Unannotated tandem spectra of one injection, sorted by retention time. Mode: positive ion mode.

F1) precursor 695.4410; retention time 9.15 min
s [>50%] at m/z 695.4326.
w [<15%] at m/z 289.1627	392.4846	395.3159	417.2781	428.2570	428.3591	501.7810	527.0875	535.8137	542.2823	600.2721	613.2587	613.3610	617.4131	623.3259	630.3635	631.2444	650.7379	651.3378	675.7429	677.4488.

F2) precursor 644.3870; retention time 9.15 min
s [>50%] at m/z 91.0542	157.0912	199.1199	284.1783	351.1404	366.1570	388.2624	471.4734	517.3222	521.2460	551.3867	563.0760	568.3524	579.3616	613.2927.
m [15-50%] at m/z 101.0635	140.0690	234.1509	237.1016	379.1789	577.3986	627.3757.

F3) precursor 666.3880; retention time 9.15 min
s [>50%] at m/z 127.0800	130.0606	340.1716	377.7090	389.2441	393.1586	550.2581	621.3964	626.2907	641.5588.
m [15-50%] at m/z 108.0800	142.1261	191.1224	227.0887	265.1513	279.2473	336.1319	361.9758	426.2044	490.7542	496.3702	521.3146.

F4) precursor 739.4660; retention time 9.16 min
s [>50%] at m/z 111.0424	186.1260	264.0201	280.2325	419.6546	501.2515	608.7695	654.4059	713.8216.
m [15-50%] at m/z 118.0665	276.1527	283.2119	409.2439	439.2438	517.9371	590.3752	611.2161	617.9625	630.9541	644.3788	664.9189	709.3758.

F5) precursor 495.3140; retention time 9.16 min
s [>50%] at m/z 205.1369	277.1753	351.1732	405.7248	495.3081.
m [15-50%] at m/z 117.0888	126.9865	139.0714	202.1620	225.1202	242.1170	249.0985	252.3042	266.1252	303.2509	306.0210	309.9976	321.1619	383.1426	435.1161	458.1941	479.5869.

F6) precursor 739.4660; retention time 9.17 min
s [>50%] at m/z 89.0682	161.1171	266.0569	352.9103	392.2441	398.1525	410.2120	429.8047	507.2351	522.2263	527.2176	565.2413	586.1231	622.4166	648.3496	666.3762	706.4562	710.3917	717.3762	731.8312	733.3353.
m [15-50%] at m/z 368.2996.

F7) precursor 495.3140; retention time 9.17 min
s [>50%] at m/z 337.1675	406.2130	477.7550	495.3148.
m [15-50%] at m/z 100.1148	201.1247	261.0696	281.1627	289.1142	305.1529	333.1581	355.1967	361.1934	369.1612	371.2431	435.2992	437.2202	455.2805	461.3054	474.2246	478.2888	481.2951.

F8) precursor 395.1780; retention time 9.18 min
s [>50%] at m/z 196.1060	259.1775	277.0895	295.1584	321.2766	337.1413	379.2437.
m [15-50%] at m/z 119.0898	139.0363	177.1307	196.0380	203.0735	209.1490	213.1289	222.0694	228.1361	265.1542	269.1494	309.1719	310.1760	311.1979	359.1324.

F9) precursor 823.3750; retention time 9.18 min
s [>50%] at m/z 823.3766.
w [<15%] at m/z 346.1753	369.1680	371.1914	429.0754	439.2371	490.2333	535.4828	606.1936	609.1649	617.2345	651.9169	655.3030	705.3552	712.3760	719.8904	740.2971	779.3945	780.3499	798.1064	798.6544	801.3456.

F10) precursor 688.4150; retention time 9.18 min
s [>50%] at m/z 688.4142.
m [15-50%] at m/z 553.2703	607.3492	654.3890.
w [<15%] at m/z 177.1147	233.0873	302.2256	356.2285	369.1403	418.2165	447.7019	487.2432	494.1188	496.1573	547.3036	564.6439	567.4990	583.2681	591.2709	643.1911	643.8015	653.3560.

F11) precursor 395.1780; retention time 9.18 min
s [>50%] at m/z 89.0596	230.1329	241.8244	309.1708	338.3239.
m [15-50%] at m/z 89.0555	91.0573	125.0229	133.0799	168.0743	187.0289	214.0391	215.1378	227.1426	243.1333	247.2452	255.1370	313.2874	323.2208	337.0738	339.1711	355.2210.

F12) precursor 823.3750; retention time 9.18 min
s [>50%] at m/z 823.3748.
w [<15%] at m/z 197.0767	271.0325	296.7668	298.1664	314.1461	402.6795	437.1031	467.2070	509.2214	601.2623	639.8308	662.1033	695.9930	700.0297	733.0220	737.3516	776.7452	779.2936	782.4106	793.4390	794.4179.

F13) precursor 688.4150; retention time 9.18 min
s [>50%] at m/z 688.4189.
m [15-50%] at m/z 586.9832.
w [<15%] at m/z 139.0424	189.1513	223.0976	227.1508	245.1271	298.1724	329.1618	377.7377	465.3389	485.8258	501.2526	522.3104	525.1777	527.2129	548.9594	615.7916	638.2772	653.3575	669.9736	680.2144.

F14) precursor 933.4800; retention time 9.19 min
s [>50%] at m/z 933.4819.
m [15-50%] at m/z 507.3491	753.5022	835.5117.
w [<15%] at m/z 142.9345	368.2403	541.3743	626.2776	644.3579	667.3647	688.0520	749.3886	760.9286	769.8846	776.3137	808.3818	836.5306	851.5277	860.3961	904.5059	905.9659	927.1024.

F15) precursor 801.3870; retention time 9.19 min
s [>50%] at m/z 621.4163	801.3953.
m [15-50%] at m/z 703.4191	704.4453	782.3967.
w [<15%] at m/z 425.6875	447.2097	484.6888	491.2464	548.2049	550.2485	597.9424	622.4442	622.9378	641.2764	684.2544	686.3996	690.4149	721.4427	722.4600	743.9869	765.9988.

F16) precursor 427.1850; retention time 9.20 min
s [>50%] at m/z 309.2778.
m [15-50%] at m/z 387.1609.
w [<15%] at m/z 104.1089	105.0354	111.0521	119.0919	173.0546	201.0962	233.1285	275.1707	275.1947	293.2030	307.1467	309.3032	312.1682	341.1563	347.6920	359.2710	383.2291	387.1782	389.2819	405.6932.

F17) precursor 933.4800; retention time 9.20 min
s [>50%] at m/z 933.4717.
m [15-50%] at m/z 753.5019	835.5090.
w [<15%] at m/z 469.1851	520.2743	536.2775	549.3456	562.3941	611.2991	623.0135	625.3408	625.7823	700.3494	719.6238	754.4937	757.3650	774.9321	832.9211	861.0238	862.3898	895.7074	920.4187.

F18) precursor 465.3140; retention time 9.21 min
s [>50%] at m/z 418.3398.
m [15-50%] at m/z 281.1878	419.3433.
w [<15%] at m/z 97.1020	103.0737	121.1023	148.0915	189.1702	204.1074	209.0611	226.1237	231.2190	253.2056	263.1772	314.1673	317.1891	396.3599	405.2892	405.3150	419.3669	436.2323	465.3112.

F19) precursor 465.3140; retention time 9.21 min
s [>50%] at m/z 418.3408.
w [<15%] at m/z 95.0881	114.0592	121.1106	187.0811	231.0501	263.1648	264.1608	281.1906	282.1793	286.3139	297.1692	339.2439	353.1660	357.1496	376.3147	405.3153	405.4627	406.1282	419.3430	419.3682	448.2393.

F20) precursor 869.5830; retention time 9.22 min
s [>50%] at m/z 630.2676	723.3096	761.1329	834.7697	835.3302.
m [15-50%] at m/z 57.0693	215.1569	238.1389	240.8091	275.1103	357.1444	401.1424	559.7108	598.0804	626.0071	692.2268	723.8254	745.3469	771.2689	806.1860	827.4600	849.7814.

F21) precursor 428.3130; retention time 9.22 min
s [>50%] at m/z 309.2816.
m [15-50%] at m/z 138.0894	305.1514.
w [<15%] at m/z 60.0449	60.0514	85.0435	105.0325	114.1301	120.0799	126.0957	145.0649	156.1072	173.0654	209.1043	263.1469	275.1965	281.1633	291.1519	292.2408	309.1448	330.2594	346.1710.

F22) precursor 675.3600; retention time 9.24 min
s [>50%] at m/z 279.1352.
m [15-50%] at m/z 146.0621	243.1131	259.1093	279.1451	280.1357	357.1520	368.1786.
w [<15%] at m/z 117.0924	224.2050	277.1068	357.1396	358.1501	396.1873	397.2369	397.2597	424.1772	424.2091	575.2850	633.3467	634.2769	658.2952.

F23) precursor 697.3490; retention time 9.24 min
s [>50%] at m/z 697.3495.
m [15-50%] at m/z 313.6833	496.3435	541.2200	556.2857	561.2394	664.4081.
w [<15%] at m/z 221.0907	229.0902	390.1965	420.2442	425.1437	436.2331	445.1579	492.3362	510.3466	542.3051	550.3031	637.3076	651.3655	656.3611	687.9645.

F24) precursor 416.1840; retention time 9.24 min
s [>50%] at m/z 297.2767.
m [15-50%] at m/z 297.2870	298.2881.
w [<15%] at m/z 98.0992	133.0742	136.0852	137.0971	188.1124	203.0962	203.1410	206.1258	214.1729	219.1401	222.0901	222.1497	274.0815	298.2777	331.1629	334.1471	375.7103	376.1652	376.2334.

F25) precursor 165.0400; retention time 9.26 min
s [>50%] at m/z 115.0539	124.0835	139.0577.
m [15-50%] at m/z 95.0598	105.0677	121.0890	123.0719.

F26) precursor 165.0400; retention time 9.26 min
s [>50%] at m/z 124.0910	139.0516	163.0628.
m [15-50%] at m/z 83.0595	84.0569	107.0470	107.0687	115.0514	115.0580	136.0407	137.0373	150.0269	163.0551.

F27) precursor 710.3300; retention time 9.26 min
s [>50%] at m/z 139.0449	357.1487.
m [15-50%] at m/z 239.1322	243.1032	265.1139	303.1092	357.1266	380.1858	398.2188	400.1871	412.2075	427.2596	439.3197	521.2084	554.7026	567.8824	669.3259	670.3203	679.3881	687.3276.
w [<15%] at m/z 143.1133	166.1506.

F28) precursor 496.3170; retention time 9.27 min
s [>50%] at m/z 104.1081	184.0751.
w [<15%] at m/z 69.0313	104.1165	125.0100	191.1403	226.0519	285.1453	313.2902	341.1456	351.1603	351.1819	357.1414	357.1565	414.1227	414.1400	415.2220	416.2181	421.2058	425.2777	455.1900	455.2157.

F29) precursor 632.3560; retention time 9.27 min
s [>50%] at m/z 371.4366	395.2213	465.2417	523.2512	527.3098	604.2980.
m [15-50%] at m/z 179.0680	239.2319	250.1898	371.1914	395.2699	403.1965	419.1101	434.3265	505.9107	552.2032	574.7932	580.4449	587.3235	588.4315	591.3072	591.3389.

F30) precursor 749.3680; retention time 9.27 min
s [>50%] at m/z 415.2174.
m [15-50%] at m/z 357.1530	415.2010	416.2229	691.3160	709.2869	749.3652.
w [<15%] at m/z 311.1195	355.1518	416.2004	543.6202	571.3011	589.3528	601.6805	665.2875	669.3104	677.3705	687.3314	692.3098	705.3614	709.3162	732.5223.

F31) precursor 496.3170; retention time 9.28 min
s [>50%] at m/z 104.1061	184.0693	184.0791.
m [15-50%] at m/z 86.0968	104.1146	105.1084	109.1124	219.0824	249.0781	357.1368	414.1141	414.1386	478.3312.
w [<15%] at m/z 166.0659	219.1878	278.1629	306.1688	400.2055	409.2709	415.1210	436.2049	478.3462.

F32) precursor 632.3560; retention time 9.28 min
s [>50%] at m/z 229.0545	280.1153	350.8577	359.1535	405.2510	422.2093	425.3267	451.2435	465.2498	529.3144	529.9132	590.3504	599.3128.
m [15-50%] at m/z 180.1125	303.1554	357.0614	386.8348	493.6610	498.2668	514.4821	591.3543	593.2996.

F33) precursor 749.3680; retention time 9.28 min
s [>50%] at m/z 415.2122.
m [15-50%] at m/z 357.1501	415.1969	605.0156	669.3148	679.9119	709.3202	749.3707.
w [<15%] at m/z 355.1721	358.1502	411.2520	415.2345	593.3770	642.3359	645.0222	664.9059	667.2780	667.3140	691.2938	691.7041	706.5051	709.2930.

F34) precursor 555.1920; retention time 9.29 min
s [>50%] at m/z 533.2570	533.2756.
m [15-50%] at m/z 133.0870	210.1299	300.1516	306.2024	329.1771	357.1557	385.1445	533.7827	534.2623.
w [<15%] at m/z 89.0622	135.0393	186.1032	269.1006	273.7844	297.1537	359.1032	389.1951	432.1846	485.3135	537.3044.

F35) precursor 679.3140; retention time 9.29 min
s [>50%] at m/z 125.0973	155.1182	289.0955	365.1690	429.2035	475.0728	477.2667	521.3854	532.7562	613.8773	644.2196.
m [15-50%] at m/z 117.0896	210.1216	434.2450	455.2064	582.4055	592.0122	602.4182	639.3668	639.4006	642.5590	662.3882.

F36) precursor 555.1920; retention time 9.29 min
s [>50%] at m/z 533.2612	533.7530	533.7787.
m [15-50%] at m/z 89.0572	89.0618	100.1167	133.0864	134.9647	185.1040	189.1311	202.1672	259.0428	294.3323	355.1827	361.2226	368.1447	372.1938	378.3888	389.1886	454.7625	493.4270	553.2346.

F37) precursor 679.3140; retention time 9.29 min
s [>50%] at m/z 522.7310.
m [15-50%] at m/z 87.0468	123.0377	219.1238	252.1992	304.2668	322.2043	349.1373	353.8404	357.1540	378.2539	395.1376	413.1260	425.1536	436.2440	481.2127	502.1586	511.1730	523.2339	524.7567	606.3325	657.3138.

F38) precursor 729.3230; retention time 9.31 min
s [>50%] at m/z 689.3177.
m [15-50%] at m/z 355.1580	432.1793.
w [<15%] at m/z 145.1076	219.2151	371.1389	385.2756	427.2484	452.2235	488.8631	505.2249	509.1988	513.2821	555.1166	589.5566	596.3234	632.3260	670.3486	676.6774	688.3157	688.3456	689.3608.

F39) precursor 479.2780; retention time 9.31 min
s [>50%] at m/z 351.1300.
m [15-50%] at m/z 352.1316.
w [<15%] at m/z 143.1086	175.1094	222.9799	224.9502	277.1222	291.1850	296.3004	317.1029	318.1756	335.1012	351.7173	367.1308	374.2637	381.1831	384.2653	396.2033	397.2460	407.2767	439.2443	461.0253.

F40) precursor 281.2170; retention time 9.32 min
s [>50%] at m/z 81.0693	93.0654	95.0334	99.0514	117.0777	131.0892	149.1336	152.0880	191.1564	202.0528	217.0560	238.1698.
m [15-50%] at m/z 67.0566	110.1092	115.9902	124.0123	159.1156	200.0723	211.1364	224.1498	235.2174	264.1799.

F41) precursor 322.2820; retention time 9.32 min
s [>50%] at m/z 82.0748	95.0834	101.1027	145.1068	190.0963	281.1519	282.2307.
m [15-50%] at m/z 121.1046	149.1381	150.0536	157.8955	171.1141	178.9838	179.0703	192.0928	233.2260	252.2402	262.1357	264.0539	265.1788	281.1892	322.2826.

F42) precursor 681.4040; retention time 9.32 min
s [>50%] at m/z 359.2206	523.7430	548.1360	634.3595	641.3792	641.4013	654.0234	664.6328.
m [15-50%] at m/z 133.0852	158.0252	162.1041	183.0723	250.0629	293.1008	391.2132	458.2928	547.2701	625.3808	629.2528	641.2988	661.3306	664.4100.

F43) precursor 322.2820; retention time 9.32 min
s [>50%] at m/z 95.0828	97.0987	187.1640	241.1595	267.3028	277.2190	281.1950	281.2051	322.2840.
m [15-50%] at m/z 66.9984	97.0927	105.0772	111.1187	128.1168	137.1009	143.0867	156.0454	192.1897	203.0340	282.1968	291.2015	305.2584.

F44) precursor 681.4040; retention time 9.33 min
s [>50%] at m/z 146.1223	640.8486.
m [15-50%] at m/z 88.0498	133.0887	177.0888	346.7084	349.1387	357.1441	375.2542	383.1719	396.2461	407.0506	437.1703	454.2848	499.2383	517.1970	568.2957	571.3314	575.9625	590.3900	629.2000	668.3318.

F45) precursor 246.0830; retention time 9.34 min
s [>50%] at m/z 186.0937	187.0985.
m [15-50%] at m/z 124.0871	124.0924	131.0540	145.0647	186.1010	187.1127.
w [<15%] at m/z 107.0451	117.0697	144.0565	144.0816	146.0803	148.0855	158.0974	159.0790	188.1043	188.1175	203.0971	231.1113	232.1045	232.1319.

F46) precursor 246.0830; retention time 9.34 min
s [>50%] at m/z 186.0913	187.1004.
m [15-50%] at m/z 124.0888	173.0870	186.1034.
w [<15%] at m/z 93.0691	95.0468	107.0193	107.0822	145.0665	145.1366	146.0756	148.0902	158.1133	161.0955	169.0931	172.0772	173.0807	188.1057	204.0835	229.1077	232.0998.

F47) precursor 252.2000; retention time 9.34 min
s [>50%] at m/z 81.0697	130.0754	145.0306	216.9638	224.1608	237.1633.
m [15-50%] at m/z 81.0327	95.0909	109.1036	114.0572	147.0126	152.1057	153.0681	156.0923	166.1283	196.1701	206.1595	209.0979	224.0990	224.1510	237.0802	252.2007.

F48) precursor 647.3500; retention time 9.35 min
s [>50%] at m/z 259.2180	278.1768	314.1457	357.1442	453.1211	619.0527.
m [15-50%] at m/z 166.0915	177.1079	178.0947	386.2094	405.2285	409.1846	411.2258	443.1104	457.2251	565.3208	566.3553	595.2789	624.7654	625.8294	630.3679	642.4880.

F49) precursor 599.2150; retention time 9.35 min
s [>50%] at m/z 351.7335	356.2730	577.7930.
m [15-50%] at m/z 103.0480	148.0726	224.0155	259.1550	410.2231	416.1120	427.0022	427.7951	472.1637	508.7749	514.2629	518.1875	556.8420	577.3016	577.8125	578.2798	580.3840	581.3231	582.3353.

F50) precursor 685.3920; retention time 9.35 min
s [>50%] at m/z 276.1714	352.2224	357.1538	574.4134	603.2954.
m [15-50%] at m/z 143.0847	202.0020	219.1062	221.1328	270.3109	309.1800	351.2288	404.6830	461.2084	514.6219	523.2792	561.2802	575.2601	644.4034	666.6724	668.2711	669.8246.

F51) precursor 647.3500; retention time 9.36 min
s [>50%] at m/z 647.3414.
m [15-50%] at m/z 263.1152	556.2615	557.3101.
w [<15%] at m/z 97.0682	133.0891	314.1810	327.1991	357.1603	365.2565	381.1831	420.1416	456.2156	510.3604	519.7360	575.7496	577.3952	587.1683	604.8204	607.3961	611.3682	629.4284.

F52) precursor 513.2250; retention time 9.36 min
s [>50%] at m/z 351.1321.
m [15-50%] at m/z 253.1078	283.1310	321.2479	324.2328	325.2343	333.1013	335.2046	351.1564	357.1490	367.2530	377.1999	416.2309	424.2787	425.7306	472.2446	496.3070.
w [<15%] at m/z 151.0770	296.2883	357.1602	392.1460	416.8404.

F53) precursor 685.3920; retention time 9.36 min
s [>50%] at m/z 113.0659	357.1526	373.2581	533.1828.
m [15-50%] at m/z 97.0731	133.0840	139.1119	187.0800	285.1685	318.2463	327.2043	351.2167	369.2316	375.2456	387.1409	392.6857	463.2747	517.1060	532.2377	533.2048	645.3141	681.1160.

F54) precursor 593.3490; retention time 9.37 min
s [>50%] at m/z 199.1544	497.3863.
m [15-50%] at m/z 140.0698	201.1606	225.1208	261.2091	287.1597	307.2207	322.2859	327.2156	357.1471	392.1998	409.2527	410.2296	429.2259	437.2885	446.2430	460.1755	481.2643	492.2130	537.2975	558.2404.

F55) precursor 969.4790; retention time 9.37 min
s [>50%] at m/z 969.4736.
w [<15%] at m/z 124.0882	232.1961	263.1311	383.1892	406.1649	555.3924	581.3055	611.4177	635.2482	683.4451	690.8553	691.3014	784.6297	784.9018	803.0876	845.0670	857.4630	913.5136	939.7076	952.2546	953.0320.

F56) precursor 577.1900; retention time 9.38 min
s [>50%] at m/z 555.2842.
m [15-50%] at m/z 357.1522	555.7811	556.2791.
w [<15%] at m/z 144.0754	224.1329	226.1039	271.3372	283.2192	285.1936	293.1491	341.0526	391.2791	393.2261	398.0739	468.1686	473.1305	481.2577	533.1703	536.2558	546.4032	570.6325.

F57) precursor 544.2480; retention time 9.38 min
s [>50%] at m/z 495.2788	495.2944	495.7828.
m [15-50%] at m/z 283.2686	289.1406	295.1573	454.2841	454.2999	454.7692	496.2881.
w [<15%] at m/z 119.0864	206.1610	267.1182	276.2061	283.2565	329.1798	354.2207	415.2203	454.2675	455.2921	482.2730	496.7881.

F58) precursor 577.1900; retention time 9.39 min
s [>50%] at m/z 555.2754	555.7776.
m [15-50%] at m/z 281.1458	498.8034	555.7964	556.2816.
w [<15%] at m/z 97.0650	120.0660	316.3029	330.1527	344.2793	351.1392	353.1422	367.2253	395.2092	408.2397	449.2268	458.3585	479.2338	495.0941	507.2413	556.2947.

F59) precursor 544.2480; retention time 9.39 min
s [>50%] at m/z 454.2762	495.2853	495.7859.
m [15-50%] at m/z 113.0674	187.1351	454.2992	454.7788	477.2802	495.3070	496.2760	516.2999	544.2482.
w [<15%] at m/z 111.0858	252.0854	275.1752	283.2672	331.1869	388.2178	416.1791	446.2445	457.1882	500.5333.

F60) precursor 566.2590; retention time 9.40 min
s [>50%] at m/z 476.2995	517.3014	517.7963	518.3035.
m [15-50%] at m/z 469.2265	476.7975	516.3349	517.2870	526.3254.
w [<15%] at m/z 137.0561	257.1141	270.3295	294.8639	313.2299	338.2574	355.3019	367.2384	386.2793	395.8159	469.3307	529.3231	540.2556.

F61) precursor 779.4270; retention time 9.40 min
s [>50%] at m/z 259.1492	417.1566	508.2923	552.2618	587.1944	639.8177	667.3929	709.8437	732.3422.
m [15-50%] at m/z 87.0488	96.0748	166.0971	184.0623	225.0085	291.1813	421.2172	438.1882	497.2177	529.2408	559.2832	560.1497	656.8528.

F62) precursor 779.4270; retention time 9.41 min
s [>50%] at m/z 779.4242.
m [15-50%] at m/z 89.0639	316.8191	474.8982	476.2190	558.2884	560.3293	564.6195	593.3473	657.9470	696.9105	705.3702	761.3747.
w [<15%] at m/z 121.1014	140.0706	457.3103	496.7449	551.2551	555.3660	624.7789	745.2548	769.3792.

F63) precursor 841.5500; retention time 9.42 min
s [>50%] at m/z 841.5472.
w [<15%] at m/z 140.0689	175.0425	266.1352	404.1523	413.1583	508.2447	521.1385	542.7498	598.2643	660.7915	670.7682	674.3349	717.9573	727.4754	729.0784	750.2375	756.9253	763.5500	800.9531	812.4029	825.3661.

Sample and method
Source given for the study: cover crops
Preparation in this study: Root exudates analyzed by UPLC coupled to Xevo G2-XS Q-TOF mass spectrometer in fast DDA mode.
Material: root exudate
Title: CoverCrop RootExudates LCMS/MS DDA
